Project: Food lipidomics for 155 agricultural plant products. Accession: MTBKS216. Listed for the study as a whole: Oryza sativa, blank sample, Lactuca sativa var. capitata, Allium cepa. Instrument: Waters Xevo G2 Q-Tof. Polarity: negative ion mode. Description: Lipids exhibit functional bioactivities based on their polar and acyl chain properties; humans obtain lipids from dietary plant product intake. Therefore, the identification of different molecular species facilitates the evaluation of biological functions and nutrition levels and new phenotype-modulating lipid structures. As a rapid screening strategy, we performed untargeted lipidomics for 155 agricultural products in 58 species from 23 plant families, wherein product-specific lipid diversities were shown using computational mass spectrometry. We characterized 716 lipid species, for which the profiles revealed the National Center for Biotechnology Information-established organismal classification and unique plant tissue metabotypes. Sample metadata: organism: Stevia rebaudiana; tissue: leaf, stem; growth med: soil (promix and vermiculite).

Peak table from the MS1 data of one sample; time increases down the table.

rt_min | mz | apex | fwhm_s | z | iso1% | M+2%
14.18 | 160.845 | 1.7e2 | 2 | - | - | -
14.19 | 174.960 | 4.4e2 | 1 | - | - | -
14.20 | 210.951 | 6.0e2 | 3 | - | - | -
14.20 | 232.761 | 2.6e2 | 2 | - | - | -
14.20 | 206.972 | 4.3e2 | 1 | - | - | -
14.20 | 320.720 | 2.3e2 | 3 | - | - | -
14.21 | 255.819 | 2.0e2 | 1 | - | - | -
14.21 | 106.039 | 2.9e2 | 1 | - | - | -
14.21 | 695.476 | 2.2e2 | 3 | - | - | -
14.22 | 219.850 | 4.9e2 | 4 | - | - | -
14.22 | 160.839 | 2.3e2 | 1 | - | - | -
14.22 | 168.902 | 1.6e2 | 2 | - | - | -
14.22 | 276.739 | 1.9e2 | 2 | - | - | -
14.24 | 178.980 | 1.8e2 | 2 | - | - | -
14.25 | 182.924 | 4.3e2 | 4 | - | - | -
14.25 | 232.766 | 1.8e2 | 4 | - | - | -
14.26 | 210.950 | 6.6e2 | 5 | - | - | -
14.26 | 180.839 | 5.1e2 | 2 | - | - | -
14.26 | 671.465 | 2.0e2 | 2 | - | - | -
14.26 | 203.941 | 1.9e2 | 2 | - | - | -
14.26 | 174.955 | 1.6e2 | 1 | - | - | -
14.27 | 136.863 | 3.2e2 | 1 | - | - | -
14.27 | 109.040 | 4.9e2 | 3 | - | - | -
14.27 | 180.928 | 4.6e2 | 2 | - | - | -
14.28 | 178.973 | 2.1e2 | 2 | - | - | -
14.28 | 230.766 | 1.6e2 | 2 | - | - | -
14.29 | 197.807 | 3.9e2 | 1 | - | - | -
14.29 | 206.977 | 3.0e2 | 2 | - | - | -
14.29 | 141.862 | 2.1e2 | 2 | - | - | -
14.29 | 199.806 | 1.6e2 | 1 | - | - | -
14.30 | 136.866 | 1.6e2 | 2 | - | - | -
14.30 | 320.713 | 2.2e2 | 3 | - | - | -
14.30 | 322.719 | 1.9e2 | 1 | - | - | -
14.30 | 187.859 | 1.8e2 | 2 | - | - | -
14.31 | 206.972 | 2.7e2 | 2 | - | - | -
14.31 | 221.839 | 1.9e2 | 2 | - | - | -
14.31 | 178.978 | 1.9e2 | 3 | - | - | -
14.31 | 134.867 | 4.4e2 | 3 | - | - | -
14.32 | 160.844 | 3.0e2 | 2 | - | - | -
14.32 | 255.816 | 1.7e2 | 2 | - | - | -
14.33 | 148.052 | 4.0e2 | 2 | - | - | -
14.33 | 322.715 | 3.8e2 | 1 | - | - | -
14.33 | 278.742 | 2.5e2 | 1 | - | - | -
14.34 | 166.911 | 1.9e2 | 3 | - | - | -
14.34 | 180.924 | 5.4e2 | 8 | - | - | -
14.35 | 219.848 | 3.3e2 | 4 | - | - | -
14.35 | 144.882 | 1.9e2 | 3 | - | - | -
14.36 | 136.859 | 3.6e2 | 3 | - | - | -
14.36 | 341.056 | 2.1e2 | 4 | - | - | -
14.37 | 276.740 | 2.7e2 | 3 | - | - | -
14.37 | 252.995 | 2.1e2 | 4 | - | - | -
14.38 | 124.051 | 1.5e2 | 6 | - | - | -
14.38 | 162.841 | 2.2e2 | 3 | - | - | -
14.38 | 160.842 | 2.6e2 | 3 | - | - | -
14.38 | 206.969 | 2.4e2 | 4 | - | - | -
14.39 | 176.841 | 7.2e2 | 4 | - | - | -
14.39 | 320.713 | 2.3e2 | 1 | - | - | -
14.39 | 137.009 | 2.5e2 | 3 | - | - | -
14.40 | 178.977 | 3.6e2 | 3 | - | - | -
14.40 | 106.041 | 2.3e2 | 1 | - | - | -
14.40 | 182.952 | 1.8e2 | 3 | - | - | -
14.40 | 261.894 | 2.4e2 | 2 | - | - | -
14.40 | 232.767 | 2.0e2 | 1 | - | - | -
14.40 | 182.836 | 1.7e2 | 2 | - | - | -
14.41 | 189.860 | 3.7e2 | 2 | - | - | -
14.41 | 144.878 | 1.7e2 | 4 | - | - | -
14.42 | 182.919 | 5.4e2 | 2 | - | - | -
14.42 | 341.052 | 4.4e2 | 1 | - | - | -
14.42 | 320.718 | 3.8e2 | 1 | - | - | -
14.42 | 162.837 | 3.4e2 | 4 | - | - | -
14.42 | 671.466 | 3.4e2 | 1 | - | - | -
14.43 | 187.860 | 3.1e2 | 2 | - | - | -
14.44 | 109.037 | 5.0e2 | 4 | - | - | -
14.44 | 226.897 | 1.6e2 | 2 | - | - | -
14.45 | 180.843 | 6.2e2 | 2 | - | - | -
14.46 | 219.845 | 4.8e2 | 3 | - | - | -
14.46 | 180.927 | 2.3e2 | 2 | - | - | -
14.46 | 136.048 | 1.9e2 | 2 | - | - | -
14.47 | 174.958 | 2.1e2 | 2 | - | - | -
14.48 | 142.881 | 2.2e2 | 3 | - | - | -
